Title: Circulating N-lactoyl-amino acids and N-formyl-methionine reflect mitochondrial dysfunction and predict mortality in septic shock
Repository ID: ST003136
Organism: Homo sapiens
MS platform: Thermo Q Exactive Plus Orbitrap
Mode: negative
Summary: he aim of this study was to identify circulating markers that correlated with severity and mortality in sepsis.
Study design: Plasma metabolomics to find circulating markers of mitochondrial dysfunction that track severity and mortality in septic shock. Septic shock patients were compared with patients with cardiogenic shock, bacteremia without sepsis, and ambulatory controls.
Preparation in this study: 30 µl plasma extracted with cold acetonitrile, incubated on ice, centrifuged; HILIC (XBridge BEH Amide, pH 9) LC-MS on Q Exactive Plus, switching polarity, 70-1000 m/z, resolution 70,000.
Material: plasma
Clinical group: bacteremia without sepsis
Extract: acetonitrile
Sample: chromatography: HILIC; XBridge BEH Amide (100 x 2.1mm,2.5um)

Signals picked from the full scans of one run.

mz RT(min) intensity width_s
230.013 1.46 5.7e7 6
303.145 1.46 5.0e7 5
206.997 1.46 1.4e7 3
224.062 1.46 1.3e7 5
258.044 1.46 7.3e6 6
156.012 1.46 5.8e6 5
197.155 1.46 4.1e6 5
185.082 1.46 3.2e6 6
297.244 1.46 2.5e6 5
126.905 1.46 2.1e6 3
144.046 1.46 1.8e6 5
291.125 1.46 1.4e6 5
173.987 1.47 2.6e7 5
188.002 1.47 4.4e6 6
344.108 1.49 1.4e7 6
101.061 1.49 3.9e6 28
115.040 1.49 3.5e6 7
194.015 1.49 2.8e6 6
195.139 1.49 1.6e6 6
171.139 1.51 5.0e7 7
293.176 1.51 7.5e6 6
476.248 1.51 4.8e6 7
200.039 1.51 3.4e6 8
157.087 1.51 3.4e6 7
181.992 1.51 3.3e6 7
376.098 1.51 2.5e6 8
137.024 1.51 2.4e6 7
193.123 1.51 2.3e6 7
183.139 1.51 2.2e6 7
840.576 1.51 1.8e6 6
195.030 1.51 1.3e6 7
192.981 1.53 6.9e6 8
419.208 1.53 2.5e6 8
842.592 1.53 2.2e6 8
844.607 1.53 2.0e6 8
150.056 1.55 9.1e6 7
169.123 1.55 5.3e6 7
816.577 1.55 4.6e6 8
290.177 1.55 3.3e6 7
294.056 1.57 2.5e8 7
198.023 1.57 4.7e6 7
157.123 1.57 4.3e6 6
429.301 1.57 3.5e6 7
216.034 1.57 2.1e6 6
818.591 1.57 2.1e6 8
589.118 1.57 1.8e6 5
310.089 1.57 1.7e6 7
185.118 1.59 1.2e7 6
187.134 1.59 1.1e7 5
279.615 1.59 1.1e7 7
124.991 1.59 4.6e6 6
256.192 1.59 2.4e6 5
167.035 1.59 2.1e6 6
241.181 1.59 1.8e6 9
246.075 1.59 1.4e6 7
143.108 1.61 1.4e8 6
165.092 1.61 1.8e7 5
144.111 1.61 1.3e7 5
319.140 1.61 6.7e6 9
280.622 1.61 5.9e6 6
163.040 1.61 4.0e6 5
213.150 1.61 3.8e6 6
107.050 1.61 3.4e6 6
151.040 1.61 2.9e6 6
441.159 1.61 2.6e6 6
215.165 1.61 2.5e6 6
263.023 1.61 2.4e6 7
360.103 1.61 2.4e6 6
167.108 1.61 1.7e6 7
298.087 1.61 1.3e6 5
498.290 1.63 8.1e7 6
182.046 1.63 6.7e7 13
138.056 1.63 4.2e6 5
453.177 1.63 3.6e6 5
183.103 1.63 1.7e6 6
202.051 1.63 1.6e6 6
224.971 1.63 1.3e6 8
129.056 1.67 6.2e7 15
247.083 1.67 2.0e7 7
157.051 1.67 4.3e6 18
283.109 1.67 2.6e6 7
421.224 1.67 1.9e6 7
582.378 1.67 1.3e6 6
254.623 1.69 7.0e6 6
357.051 1.69 5.3e6 8
580.362 1.69 4.7e6 6
141.092 1.69 1.9e6 15
554.347 1.71 7.6e6 6
578.347 1.71 5.5e6 5
328.162 1.73 5.3e6 7
478.294 1.73 2.1e6 6
255.631 1.73 1.7e6 5
476.278 1.76 1.5e6 6
498.291 1.82 2.8e7 9
155.002 1.84 3.4e6 4
87.009 1.84 2.4e6 12
90.019 1.84 1.7e6 11
134.007 1.86 8.5e6 15
113.097 1.86 1.3e6 17
168.981 1.88 2.2e6 13
222.992 1.90 4.2e6 13
115.040 1.92 1.2e7 17
155.002 1.92 6.3e6 11
310.051 1.92 5.4e6 17
254.982 1.94 6.7e6 8
115.076 1.98 1.6e6 17
179.035 2.00 1.5e6 20
165.056 2.04 3.7e7 20
147.045 2.04 1.9e6 20
78.919 2.04 1.7e6 4
93.035 2.06 2.4e6 23
389.977 2.08 1.8e6 8
80.917 2.14 1.0e7 14
151.040 2.14 6.8e6 23
151.051 2.14 4.1e6 4
121.030 2.14 2.2e6 19
73.030 2.14 1.9e6 13
72.993 2.16 2.3e6 16
147.066 2.16 2.0e6 14
78.919 2.18 9.0e6 12
151.051 2.24 6.9e6 11
211.072 2.24 3.6e6 13
107.050 2.24 1.6e6 26
254.623 2.28 3.0e6 19
101.025 2.28 2.2e6 19
211.061 2.30 5.0e6 18
174.056 2.34 2.1e6 19
554.346 2.34 1.7e6 28
204.067 2.36 1.8e7 25
131.071 2.36 1.6e7 22
130.066 2.36 1.5e6 18
129.019 2.38 4.0e6 16
165.042 2.54 7.8e6 10
141.019 2.54 3.5e6 8
287.612 2.54 3.3e6 10
255.631 2.54 2.4e6 8
328.162 2.56 1.2e7 8
73.030 2.56 7.8e6 4
87.009 2.56 5.7e6 4
319.140 2.56 5.4e6 11
90.019 2.56 3.4e6 4
236.093 2.56 3.4e6 11
469.172 2.56 2.8e6 14
254.623 2.56 2.8e6 8
657.332 2.56 2.1e6 10
448.308 2.58 9.5e7 13
288.620 2.58 5.1e7 11
514.285 2.58 1.9e7 12
305.161 2.58 3.7e6 13
289.618 2.58 3.5e6 12
206.082 2.58 2.6e6 12
139.007 2.58 2.4e6 8
389.092 2.58 1.9e6 13
113.024 2.58 1.7e6 25
331.177 2.60 1.8e7 12
232.029 2.60 3.8e6 11
75.009 2.60 2.8e6 10
192.067 2.60 2.7e6 12
90.019 2.62 2.7e7 7
73.030 2.62 1.5e7 5
115.040 2.62 1.1e7 12
71.014 2.62 5.2e6 11
103.004 2.62 2.8e6 12
87.009 2.64 4.2e7 12
245.093 2.64 1.5e7 11
133.051 2.64 1.1e7 12
97.030 2.64 6.7e6 12
193.072 2.64 5.4e6 12
149.028 2.64 3.9e6 13
169.027 2.64 2.3e6 11
139.007 2.64 1.9e6 7
194.046 2.68 1.8e6 11
90.019 2.70 2.7e7 13
99.009 2.72 5.5e6 11
221.067 2.74 2.3e6 14
111.009 2.84 1.5e6 26
90.019 2.88 1.2e7 10
170.997 2.88 1.5e6 6
117.056 2.90 3.8e7 25
99.009 2.92 4.9e6 13
149.082 2.98 1.7e6 12
216.034 3.08 1.1e7 16
147.066 3.08 2.0e6 17
141.017 3.12 3.1e6 33
308.071 3.18 3.6e6 7
135.031 3.20 8.3e6 9
94.925 3.20 2.3e6 6
279.039 3.22 3.5e7 8
129.019 3.22 8.5e6 14
170.997 3.22 4.1e6 13
144.045 3.22 3.5e6 9
238.049 3.22 2.9e6 8
94.981 3.22 1.4e6 7
188.035 3.24 1.6e7 9
191.020 3.24 1.0e7 14
177.023 3.24 9.3e6 13
214.028 3.24 3.4e6 10
134.061 3.24 3.1e6 9
134.895 3.24 2.6e6 17
178.051 3.26 9.9e7 12
112.052 3.26 7.4e7 10
246.044 3.28 2.2e6 15
243.064 3.30 1.1e7 10
267.109 3.30 1.4e6 10
148.028 3.32 1.4e7 9
92.928 3.32 5.5e6 21
193.062 3.32 4.8e6 10
217.027 3.32 4.1e6 10
159.103 3.32 1.7e6 17
198.060 3.32 1.7e6 8
219.024 3.32 1.4e6 12
181.051 3.34 2.1e8 13
199.038 3.34 1.8e7 7
163.040 3.34 3.8e6 12
135.045 3.34 3.7e6 14
528.264 3.34 2.4e6 7
339.109 3.34 1.8e6 9
552.130 3.34 1.6e6 20
176.039 3.34 1.4e6 28
506.064 3.34 1.4e6 16
470.088 3.36 9.2e6 19
164.058 3.36 3.0e6 8
263.628 3.36 1.6e6 15
281.055 3.39 3.5e7 9
197.808 3.39 2.1e6 5
160.842 3.39 1.7e6 5
162.839 3.39 1.5e6 5
195.811 3.39 1.4e6 5
245.078 3.41 1.4e6 9
157.037 3.45 7.6e6 9
305.055 3.45 2.4e6 9
151.040 3.53 5.8e6 28
107.050 3.53 2.3e6 27
121.030 3.53 1.4e6 31
215.015 3.55 1.5e6 8
428.078 3.61 1.6e7 10
89.025 3.61 3.4e6 12
263.628 3.65 1.1e7 6
528.264 3.65 6.0e6 6
159.103 3.65 2.7e6 6
241.120 3.67 2.0e6 8
263.104 3.69 1.1e8 6
168.030 3.69 6.8e6 6
145.062 3.69 4.6e6 6
299.081 3.69 2.0e6 6
106.059 3.71 2.8e6 4
102.020 3.71 2.5e6 12
337.168 3.71 1.6e6 6
222.077 3.73 3.9e6 6
166.018 3.73 2.6e6 7
196.029 3.73 1.7e6 7
182.028 3.73 1.6e6 6
124.991 3.75 9.9e7 5
103.040 3.75 2.5e7 6
106.059 3.75 1.8e7 5
159.030 3.75 5.9e6 5
300.040 3.75 5.1e6 7
89.025 3.75 5.0e6 17
247.100 3.75 3.6e6 5
218.092 3.75 3.6e6 5
167.046 3.75 3.1e6 8
151.026 3.75 2.7e6 13
215.073 3.75 2.5e6 5
195.033 3.75 2.3e6 7
94.981 3.75 2.3e6 5
250.119 3.75 2.2e6 5
314.056 3.75 2.1e6 6
234.081 3.75 2.0e6 6
75.009 3.75 1.9e6 21
311.071 3.75 1.9e6 7
79.957 3.75 1.7e6 5
101.025 3.75 1.6e6 7
147.066 3.75 1.4e6 5
239.040 3.77 3.7e6 6
171.043 3.77 2.0e6 7
475.292 3.77 1.9e6 7
290.644 3.77 1.9e6 5
582.296 3.77 1.3e6 6
194.046 3.79 2.9e7 5
464.302 3.79 1.4e7 7
262.014 3.79 5.5e6 6
355.061 3.79 2.9e6 5
230.997 3.79 2.4e6 6
294.056 3.79 2.2e6 7
520.140 3.79 2.0e6 7
233.084 3.79 1.8e6 7
100.004 3.79 1.8e6 6
345.156 3.81 1.3e7 6
371.099 3.81 7.2e6 6
225.025 3.81 6.5e6 6
251.095 3.81 4.6e6 6
265.110 3.81 3.3e6 6
135.066 3.81 3.2e6 8
216.981 3.81 2.9e6 6
232.976 3.81 2.7e6 6
224.028 3.81 1.7e6 6
217.108 3.81 1.7e6 6
312.073 3.81 1.6e6 6
92.928 3.83 7.1e6 13
197.808 3.83 5.6e6 7
195.811 3.83 4.4e6 8
199.805 3.83 2.6e6 10
536.135 3.83 1.8e6 7
246.992 3.85 7.9e6 6
134.895 3.85 7.2e6 10
94.925 3.85 5.1e6 13
336.073 3.85 4.1e6 6
181.072 3.85 3.2e6 7
289.637 3.85 2.8e6 5
580.280 3.85 2.6e6 5
473.276 3.85 2.3e6 6
136.892 3.85 2.2e6 8
197.046 3.85 2.2e6 6
121.051 3.85 2.2e6 7
343.140 3.85 2.0e6 8
229.049 3.85 1.5e6 10
429.083 3.85 1.3e6 6
307.119 3.87 5.1e6 6
329.088 3.87 2.9e6 11
159.103 3.87 1.8e6 6
363.049 3.89 5.7e6 6
175.025 3.89 5.6e6 8
327.073 3.89 5.0e6 16
113.025 3.89 2.9e6 11
343.067 3.89 2.6e6 10
133.051 3.91 2.9e6 9
117.056 3.91 2.2e6 6
129.019 3.95 6.0e6 11
191.020 3.95 3.0e6 13
201.054 3.95 2.8e6 9
373.115 3.99 1.5e7 8
230.997 4.01 2.6e7 6
300.040 4.03 4.7e6 6
520.140 4.03 4.1e6 7
92.035 4.05 1.6e7 5
155.010 4.05 3.6e6 6
447.260 4.05 3.2e6 7
147.030 4.05 1.7e6 6
203.083 4.07 5.7e7 7
188.057 4.07 1.4e7 7
367.105 4.07 3.5e6 10
111.020 4.07 3.5e6 6
165.019 4.07 2.8e6 6
443.156 4.07 2.1e6 6
82.954 4.09 1.8e6 15
87.045 4.09 1.5e6 5
279.087 4.09 1.5e6 10
131.035 4.09 1.3e6 8
277.074 4.11 9.4e6 9
470.087 4.11 6.4e6 6
280.084 4.11 6.1e6 9
445.244 4.11 4.7e6 7
87.009 4.11 2.4e6 8
276.077 4.11 2.3e6 9
261.008 4.11 1.9e6 10
89.025 4.13 5.1e8 7
92.035 4.13 3.7e8 7
164.072 4.13 1.5e8 8
190.052 4.13 3.9e7 7
187.042 4.13 3.1e7 7
215.033 4.13 2.3e7 9
193.062 4.13 1.2e7 7
189.056 4.13 9.4e6 7
186.046 4.13 7.2e6 7
147.045 4.13 3.4e6 7
192.066 4.13 3.1e6 8
179.056 4.13 2.9e6 8
224.022 4.13 1.6e6 7
279.099 4.15 1.6e7 6
160.040 4.15 2.8e6 8
328.152 4.15 2.2e6 6
105.047 4.17 1.7e7 6
204.030 4.17 2.2e6 7
203.064 4.17 2.1e6 5
364.128 4.17 1.4e6 6
206.074 4.17 1.3e6 6
131.071 4.19 1.4e6 6
537.234 4.20 1.6e6 6
287.058 4.22 1.5e6 6
189.041 4.24 5.0e7 6
419.229 4.24 3.6e6 11
201.058 4.24 2.5e6 6
116.072 4.24 1.6e6 5
204.068 4.24 1.6e6 6
133.051 4.24 1.4e6 7
130.087 4.26 5.1e7 7
103.040 4.26 1.7e7 6
73.030 4.26 2.1e6 7
130.051 4.28 9.5e6 6
88.041 4.28 2.6e6 6
269.055 4.28 1.8e6 7
417.213 4.30 4.5e6 13
197.808 4.30 1.6e6 5
195.811 4.30 1.3e6 6
243.062 4.32 3.1e7 7
119.035 4.32 1.6e7 13
153.031 4.32 1.7e6 7
201.088 4.32 1.4e6 6
183.016 4.36 9.8e6 8
218.104 4.38 2.1e7 6
